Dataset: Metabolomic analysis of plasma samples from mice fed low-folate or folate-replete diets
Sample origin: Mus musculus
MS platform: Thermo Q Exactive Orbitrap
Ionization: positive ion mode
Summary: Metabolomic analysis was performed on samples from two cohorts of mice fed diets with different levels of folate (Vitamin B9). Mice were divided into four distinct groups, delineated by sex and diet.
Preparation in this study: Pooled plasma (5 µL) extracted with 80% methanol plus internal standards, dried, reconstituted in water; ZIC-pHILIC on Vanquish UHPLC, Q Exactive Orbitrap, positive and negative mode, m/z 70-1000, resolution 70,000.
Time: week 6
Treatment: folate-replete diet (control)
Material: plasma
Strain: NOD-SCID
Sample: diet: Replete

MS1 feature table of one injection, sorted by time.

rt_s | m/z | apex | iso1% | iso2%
1076 | 855.762 | 3.4e5 | - | -
1076 | 292.920 | 3.4e5 | - | -
1076 | 674.835 | 3.3e5 | - | -
1076 | 835.756 | 3.2e5 | - | -
1076 | 615.812 | 3.1e5 | - | -
1076 | 275.030 | 3.1e5 | - | -
1076 | 637.795 | 2.9e5 | - | -
1076 | 593.831 | 2.9e5 | - | -
1076 | 315.906 | 2.8e5 | - | -
1076 | 317.915 | 2.0e5 | - | -
1076 | 358.917 | 1.9e5 | - | -
1076 | 316.906 | 1.8e5 | - | -
1077 | 393.863 | 1.1e6 | - | -
1077 | 844.773 | 7.9e5 | - | -
1077 | 464.857 | 7.4e5 | - | -
1077 | 274.925 | 6.8e5 | - | -
1077 | 864.781 | 6.2e5 | - | -
1077 | 780.800 | 5.7e5 | - | -
1077 | 791.791 | 5.2e5 | - | -
1077 | 811.800 | 4.6e5 | - | -
1077 | 751.772 | 4.6e5 | - | -
1077 | 554.814 | 4.0e5 | - | -
1077 | 170.950 | 3.9e5 | - | -
1077 | 700.765 | 3.7e5 | - | -
1077 | 248.931 | 3.4e5 | - | -
1077 | 778.827 | 2.8e5 | - | -
1077 | 677.812 | 2.4e5 | - | -
1077 | 118.094 | 2.1e5 | - | -
1077 | 500.330 | 2.1e5 | - | -
1077 | 359.896 | 2.1e5 | - | -
1077 | 73.195 | 1.5e5 | - | -
1079 | 128.961 | 6.3e5 | - | -
1079 | 528.855 | 6.2e5 | - | -
1079 | 718.800 | 6.1e5 | - | -
1079 | 908.744 | 5.0e5 | - | -
1079 | 531.831 | 3.1e5 | - | -
1079 | 234.824 | 2.5e5 | - | -
1079 | 274.791 | 2.5e5 | - | -
1079 | 895.781 | 2.3e5 | - | -
1079 | 699.767 | 2.2e5 | - | -
1080 | 128.942 | 3.5e5 | - | -
1080 | 193.081 | 2.4e5 | - | -
1080 | 413.873 | 2.2e5 | - | -
1080 | 292.908 | 1.1e5 | - | -
1081 | 360.877 | 4.4e5 | - | -
1081 | 136.022 | 2.1e5 | - | -
1081 | 180.069 | 1.7e5 | - | -
1082 | 121.966 | 1.4e5 | - | -
1084 | 317.996 | 1.3e5 | - | -
1084 | 214.028 | 9.7e4 | - | -
1085 | 90.063 | 2.7e5 | - | -
1087 | 158.154 | 2.0e5 | - | -
1087 | 163.133 | 1.3e5 | - | -
1087 | 203.223 | 1.3e5 | - | -
1088 | 199.181 | 1.2e5 | - | -
1088 | 250.178 | 9.2e4 | - | -
1089 | 128.949 | 8.0e5 | - | -
1089 | 219.174 | 1.2e5 | - | -
1089 | 205.086 | 1.1e5 | - | -
1089 | 323.907 | 1.1e5 | - | -
1090 | 194.115 | 3.2e5 | - | -
1090 | 218.944 | 2.1e5 | - | -
1090 | 140.971 | 1.8e5 | - | -
1090 | 576.828 | 1.5e5 | - | -
1090 | 103.955 | 1.3e5 | - | -
1090 | 113.071 | 1.1e5 | - | -
1091 | 536.837 | 3.6e5 | - | -
1091 | 470.864 | 3.6e5 | - | -
1091 | 257.935 | 1.7e5 | - | -
1091 | 620.818 | 1.1e5 | - | -
1091 | 136.076 | 8.5e4 | - | -
1092 | 364.900 | 6.8e5 | - | -
1092 | 192.965 | 6.2e5 | - | -
1092 | 642.800 | 2.3e5 | - | -
1092 | 650.786 | 1.2e5 | - | -
1092 | 144.066 | 1.2e5 | - | -
1092 | 172.153 | 1.0e5 | - | -
1092 | 492.872 | 9.7e4 | - | -
1094 | 430.872 | 4.6e5 | - | -
1094 | 408.890 | 1.6e5 | - | -
1094 | 150.121 | 1.1e5 | - | -
1094 | 248.170 | 8.1e4 | - | -
1094 | 236.954 | 7.6e4 | - | -
1095 | 228.007 | 4.3e5 | - | -
1095 | 152.972 | 4.0e5 | - | -
1095 | 111.979 | 2.0e5 | - | -
1095 | 414.898 | 1.8e5 | - | -
1095 | 126.103 | 1.8e5 | - | -
1095 | 111.055 | 1.3e5 | - | -
1095 | 107.070 | 1.3e5 | - | -
1095 | 334.874 | 1.1e5 | - | -
1095 | 626.828 | 8.1e4 | - | -
1095 | 182.949 | 7.9e4 | - | -
1096 | 308.934 | 2.2e5 | - | -
1096 | 348.926 | 2.0e5 | - | -
1096 | 440.838 | 8.8e4 | - | -
1096 | 330.876 | 8.3e4 | - | -
1096 | 418.856 | 7.8e4 | - | -
1097 | 250.892 | 1.1e6 | - | -
1097 | 290.884 | 1.1e6 | - | -
1097 | 396.848 | 4.2e5 | - | -
1097 | 242.963 | 3.1e5 | - | -
1097 | 502.813 | 1.8e5 | - | -
1097 | 454.891 | 1.3e5 | - | -
1097 | 608.777 | 1.1e5 | - | -
1097 | 268.902 | 1.0e5 | - | -
1097 | 163.092 | 8.7e4 | - | -
1098 | 184.920 | 5.1e5 | - | -
1098 | 674.747 | 9.8e4 | - | -
1100 | 356.856 | 6.1e5 | - | -
1100 | 462.820 | 2.9e5 | - | -
1100 | 138.919 | 1.7e5 | - | -
1100 | 568.784 | 1.6e5 | - | -
1100 | 97.006 | 1.4e5 | - | -
1100 | 273.910 | 7.7e4 | - | -
1100 | 136.998 | 7.6e4 | - | -
1101 | 266.865 | 6.8e5 | - | -
1101 | 478.794 | 2.2e5 | - | -
1101 | 584.758 | 1.2e5 | - | -
1101 | 292.882 | 1.2e5 | - | -
1101 | 80.954 | 1.1e5 | - | -
1101 | 268.864 | 1.1e5 | - | -
1101 | 127.953 | 1.1e5 | - | -
1101 | 690.721 | 7.7e4 | - | -
1102 | 412.822 | 2.8e5 | - | -
1102 | 224.912 | 2.4e5 | - | -
1102 | 218.103 | 1.8e5 | - | -
1102 | 518.787 | 1.4e5 | - | -
1102 | 212.106 | 9.5e4 | - | -
1103 | 306.858 | 6.4e5 | - | -
1103 | 195.039 | 1.0e5 | - | -
1103 | 706.695 | 9.2e4 | - | -
1103 | 434.334 | 8.2e4 | - | -
1103 | 358.854 | 7.8e4 | - | -
1103 | 496.766 | 7.5e4 | - | -
1104 | 372.829 | 4.0e5 | - | -
1104 | 200.894 | 3.5e5 | - | -
1104 | 141.110 | 2.9e5 | - | -
1104 | 130.952 | 1.0e5 | - | -
1104 | 89.068 | 7.9e4 | - | -
1106 | 282.839 | 5.2e5 | - | -
1106 | 96.928 | 2.8e5 | - | -
1106 | 600.732 | 1.1e5 | - | -
1106 | 534.761 | 1.0e5 | - | -
1106 | 175.090 | 7.8e4 | - | -
1107 | 251.054 | 6.3e5 | - | -
1107 | 216.868 | 1.5e5 | - | -
1107 | 240.886 | 8.8e4 | - | -
1107 | 300.811 | 8.8e4 | - | -
1108 | 178.873 | 7.0e5 | - | -
1108 | 198.923 | 4.3e5 | - | -
1108 | 229.120 | 2.0e5 | - | -
1108 | 135.096 | 1.7e5 | - | -
1108 | 210.089 | 1.3e5 | - | -
1108 | 324.830 | 1.0e5 | - | -
1108 | 332.162 | 9.8e4 | - | -
1108 | 616.705 | 9.3e4 | - | -
1109 | 322.832 | 4.3e5 | - | -
1109 | 173.057 | 2.7e5 | - | -
1109 | 428.796 | 2.4e5 | - | -
1109 | 494.768 | 2.1e5 | - | -
1109 | 390.801 | 9.5e4 | - | -
1109 | 143.927 | 9.0e4 | - | -
1109 | 526.716 | 7.8e4 | - | -
1110 | 252.049 | 7.1e5 | - | -
1110 | 388.803 | 3.0e5 | - | -
1110 | 298.813 | 2.8e5 | - | -
1110 | 338.806 | 2.1e5 | - | -
1110 | 404.777 | 1.8e5 | - | -
1110 | 444.770 | 1.4e5 | - | -
1110 | 308.856 | 1.2e5 | - | -
1110 | 284.837 | 1.1e5 | - | -
1110 | 232.040 | 9.1e4 | - | -
1112 | 289.883 | 7.6e4 | - | -
1112 | 422.176 | 7.6e4 | - | -
1113 | 374.828 | 8.1e4 | - | -
1114 | 510.742 | 1.5e5 | - | -
1114 | 550.735 | 8.2e4 | - | -
1115 | 429.240 | 1.1e5 | - | -
1116 | 421.173 | 3.2e5 | - | -
1116 | 212.105 | 1.4e5 | - | -
1118 | 202.180 | 2.1e5 | - | -
1118 | 87.044 | 1.1e5 | - | -
1118 | 135.109 | 8.4e4 | - | -
1119 | 160.967 | 8.1e4 | - | -
1121 | 123.055 | 1.2e5 | - | -
1121 | 984.902 | 1.1e5 | - | -
1123 | 135.096 | 1.9e5 | - | -
1124 | 97.040 | 7.9e4 | - | -
1125 | 80.049 | 9.1e4 | - | -
1127 | 115.095 | 1.1e5 | - | -
1129 | 135.096 | 1.8e5 | - | -
1130 | 235.913 | 1.1e5 | - | -
1130 | 84.044 | 1.0e5 | - | -
1130 | 156.138 | 8.9e4 | - | -
1131 | 102.055 | 8.2e5 | - | -
1131 | 173.154 | 2.6e5 | - | -
1131 | 135.107 | 1.9e5 | - | -
1131 | 133.086 | 9.0e4 | - | -
1136 | 95.060 | 8.4e5 | - | -
1136 | 329.005 | 2.4e5 | - | -
1136 | 212.087 | 2.0e5 | - | -
1136 | 135.096 | 2.0e5 | - | -
1136 | 138.055 | 1.2e5 | - | -
1136 | 226.937 | 1.0e5 | - | -
1137 | 173.137 | 8.5e4 | - | -
1137 | 202.918 | 7.8e4 | - | -
1138 | 673.229 | 1.6e5 | - | -
1138 | 74.096 | 1.1e5 | - | -
1139 | 234.918 | 3.8e5 | - | -
1144 | 95.060 | 8.8e5 | - | -
1144 | 152.047 | 2.8e5 | - | -
1144 | 954.141 | 1.2e5 | - | -
1144 | 165.114 | 1.1e5 | - | -
1144 | 126.055 | 9.3e4 | - | -
1144 | 181.939 | 9.2e4 | - | -
1146 | 209.069 | 9.2e4 | - | -
1146 | 151.112 | 8.7e4 | - | -
1148 | 212.081 | 1.0e5 | - | -
1148 | 199.169 | 9.3e4 | - | -
1148 | 290.087 | 8.7e4 | - | -
1149 | 233.915 | 1.1e5 | - | -
1150 | 230.140 | 2.3e5 | - | -
1150 | 173.117 | 1.0e5 | - | -
1153 | 155.107 | 2.4e5 | - | -
1153 | 164.930 | 1.2e5 | - | -
1154 | 102.055 | 8.4e5 | - | -
1155 | 390.877 | 9.5e4 | - | -
1155 | 277.199 | 7.9e4 | - | -
1156 | 212.084 | 2.4e5 | - | -
1156 | 168.138 | 1.8e5 | - | -
1158 | 115.112 | 8.1e5 | - | -
1158 | 212.103 | 2.6e5 | - | -
1158 | 135.106 | 2.0e5 | - | -
1158 | 195.123 | 8.5e4 | - | -
1159 | 420.318 | 2.1e5 | - | -
1159 | 135.096 | 1.8e5 | - | -
1159 | 109.101 | 1.7e5 | - | -
1159 | 313.175 | 1.3e5 | - | -
1159 | 212.016 | 9.7e4 | - | -
1160 | 175.119 | 3.4e5 | - | -
1161 | 186.124 | 1.2e5 | - | -
1161 | 139.050 | 1.0e5 | - | -
1161 | 125.107 | 8.1e4 | - | -
1162 | 202.922 | 1.3e5 | - | -
1162 | 290.269 | 1.2e5 | - | -
1162 | 172.116 | 1.2e5 | - | -
1162 | 217.107 | 9.9e4 | - | -
1164 | 112.087 | 6.8e5 | - | -
1164 | 208.154 | 8.6e4 | - | -
1164 | 153.132 | 7.7e4 | - | -
1165 | 194.118 | 2.2e5 | - | -
1167 | 228.196 | 2.2e5 | - | -
1167 | 327.008 | 2.2e5 | - | -
1167 | 166.975 | 8.8e4 | - | -
1168 | 400.244 | 1.4e5 | - | -
1168 | 241.154 | 1.4e5 | - | -
1168 | 130.159 | 8.6e4 | - | -
1168 | 296.051 | 7.6e4 | - | -
1170 | 212.085 | 2.6e5 | - | -
1170 | 123.040 | 2.1e5 | - | -
1170 | 213.094 | 2.0e5 | - | -
1170 | 154.044 | 1.0e5 | - | -
1171 | 276.196 | 3.1e5 | - | -
1171 | 123.964 | 8.6e4 | - | -
1173 | 304.899 | 8.5e4 | - | -
1175 | 172.133 | 6.8e5 | - | -
1175 | 236.073 | 3.0e5 | - | -
1175 | 383.217 | 2.8e5 | - | -
1175 | 192.131 | 1.1e5 | - | -
1175 | 165.088 | 9.0e4 | - | -
1175 | 422.866 | 7.6e4 | - | -
1176 | 235.080 | 4.8e5 | - | -
1176 | 212.033 | 1.8e5 | - | -
1176 | 438.841 | 1.5e5 | - | -
1176 | 212.176 | 1.3e5 | - | -
1177 | 135.096 | 1.5e5 | - | -
1177 | 162.929 | 1.1e5 | - | -
1177 | 803.289 | 8.5e4 | - | -
1179 | 197.017 | 1.2e5 | - | -
1181 | 296.926 | 2.0e5 | - | -
1181 | 365.207 | 1.5e5 | - | -
1181 | 212.012 | 1.3e5 | - | -
1181 | 378.874 | 9.9e4 | - | -
1182 | 251.000 | 8.1e4 | - | -
1183 | 95.060 | 8.6e5 | - | -
1183 | 90.091 | 3.3e5 | - | -
1183 | 120.024 | 1.2e5 | - | -
1183 | 218.949 | 7.6e4 | - | -
1184 | 162.076 | 1.2e5 | - | -
1184 | 257.149 | 1.2e5 | - | -
1184 | 261.121 | 9.4e4 | - | -
1184 | 240.142 | 8.4e4 | - | -
1187 | 374.903 | 3.7e5 | - | -
1187 | 119.090 | 7.8e4 | - | -
1188 | 128.071 | 1.1e5 | - | -
1189 | 239.139 | 4.4e5 | - | -
1190 | 193.095 | 2.1e5 | - | -
1190 | 166.144 | 8.7e4 | - | -
1190 | 142.086 | 7.8e4 | - | -
1190 | 203.053 | 7.6e4 | - | -
1191 | 405.199 | 3.1e5 | 24 | -
1191 | 116.071 | 1.2e5 | - | -
1193 | 104.071 | 3.1e5 | - | -
1193 | 212.106 | 2.7e5 | - | -
1193 | 135.107 | 1.8e5 | - | -
1193 | 97.991 | 9.6e4 | - | -
1194 | 198.001 | 1.7e5 | - | -
1194 | 297.960 | 1.4e5 | - | -
1194 | 256.984 | 7.9e4 | - | -
1195 | 194.085 | 3.7e5 | - | -
1195 | 156.077 | 2.4e5 | - | -
1195 | 215.094 | 1.6e5 | - | -
1195 | 135.144 | 9.6e4 | - | -
1195 | 135.061 | 8.7e4 | - | -
1195 | 382.876 | 8.5e4 | - | -
1195 | 82.014 | 7.9e4 | - | -
1196 | 88.076 | 6.6e5 | - | -
1196 | 445.165 | 3.4e5 | - | -
1196 | 135.096 | 1.7e5 | - | -
1196 | 452.880 | 1.6e5 | - | -
1196 | 378.900 | 1.3e5 | - | -
1196 | 274.932 | 1.0e5 | - | -
1196 | 257.968 | 1.0e5 | - | -
1198 | 143.040 | 2.7e5 | - | -
1198 | 351.937 | 2.1e5 | - | -
1198 | 186.944 | 1.7e5 | - | -
1198 | 311.945 | 1.4e5 | - | -
1198 | 119.040 | 1.3e5 | - | -
1198 | 135.109 | 7.8e4 | - | -
1199 | 274.944 | 1.6e5 | - | -
1199 | 273.960 | 9.5e4 | - | -
1623 | 1094.935 | 7.9e4 | - | -
1625 | 1082.660 | 8.6e4 | - | -
1628 | 1089.657 | 8.9e4 | - | -
1636 | 1089.530 | 8.4e4 | 93 | -
1637 | 1015.484 | 7.6e4 | - | -
1639 | 1091.787 | 9.6e4 | - | -
1641 | 1091.531 | 8.2e4 | - | -
1644 | 1043.875 | 7.7e4 | - | -
1646 | 1096.469 | 7.6e4 | - | -
1646 | 1091.282 | 9.2e4 | - | -
1647 | 1091.910 | 1.1e5 | - | -
1647 | 1091.536 | 1.5e5 | - | -
1647 | 1015.823 | 8.8e4 | - | -
1648 | 1089.657 | 1.2e5 | - | -
1648 | 1089.781 | 1.1e5 | - | -
1648 | 1076.612 | 8.5e4 | - | -
1648 | 1088.839 | 1.0e5 | - | -
1648 | 1074.863 | 7.9e4 | - | -
1649 | 1061.558 | 8.4e4 | - | -
1649 | 1054.782 | 8.2e4 | - | -
1649 | 1093.151 | 7.9e4 | - | -
1649 | 1072.335 | 7.8e4 | - | -
1649 | 1097.164 | 7.8e4 | - | -
1649 | 1091.787 | 1.5e5 | - | -
1649 | 1092.035 | 9.5e4 | - | -
1649 | 1060.202 | 9.0e4 | - | -
1650 | 1050.680 | 8.2e4 | - | -
1650 | 1088.277 | 8.0e4 | - | -
1650 | 1070.684 | 1.0e5 | - | -
1650 | 1087.034 | 7.5e4 | - | -
1651 | 1087.669 | 1.2e5 | - | -
1651 | 1063.030 | 1.1e5 | - | -
1651 | 1089.906 | 9.8e4 | - | -
1651 | 1065.131 | 9.3e4 | - | -
1651 | 1091.784 | 2.2e5 | - | -
1651 | 1088.701 | 1.0e5 | - | -
1651 | 1071.964 | 1.0e5 | - | -
1651 | 1062.613 | 8.6e4 | - | -
1651 | 1095.028 | 8.4e4 | - | -
1651 | 1092.413 | 8.3e4 | - | -
1651 | 1074.706 | 8.0e4 | - | -
1651 | 1091.532 | 1.2e5 | - | -
1652 | 1072.898 | 1.1e5 | - | -
1652 | 1059.328 | 9.5e4 | - | -
1652 | 1015.489 | 7.9e4 | - | -
1652 | 1045.424 | 7.8e4 | - | -
1653 | 1061.908 | 9.5e4 | - | -
1653 | 1096.975 | 9.5e4 | - | -
1653 | 1037.073 | 9.1e4 | - | -
1653 | 1090.033 | 1.4e5 | - | -
1653 | 1089.280 | 1.3e5 | - | -
1653 | 1066.172 | 9.8e4 | - | -
1653 | 1068.830 | 8.3e4 | - | -
1653 | 1072.914 | 8.1e4 | - | -
1653 | 1092.031 | 7.7e4 | - | -
1653 | 1015.820 | 8.1e4 | - | -
1653 | 1079.635 | 8.0e4 | - | -
1654 | 1091.409 | 1.0e5 | 98 | -
1654 | 1071.700 | 7.9e4 | - | -
1654 | 1085.205 | 7.6e4 | - | -
1655 | 1089.531 | 1.6e5 | - | -
1655 | 1094.784 | 1.0e5 | - | -
1655 | 1020.125 | 9.4e4 | - | -
1655 | 1015.653 | 9.1e4 | - | -
1655 | 1047.038 | 1.0e5 | - | -
1655 | 1098.825 | 9.2e4 | - | -
1655 | 1047.888 | 7.6e4 | - | -
1655 | 1078.427 | 9.0e4 | - | -
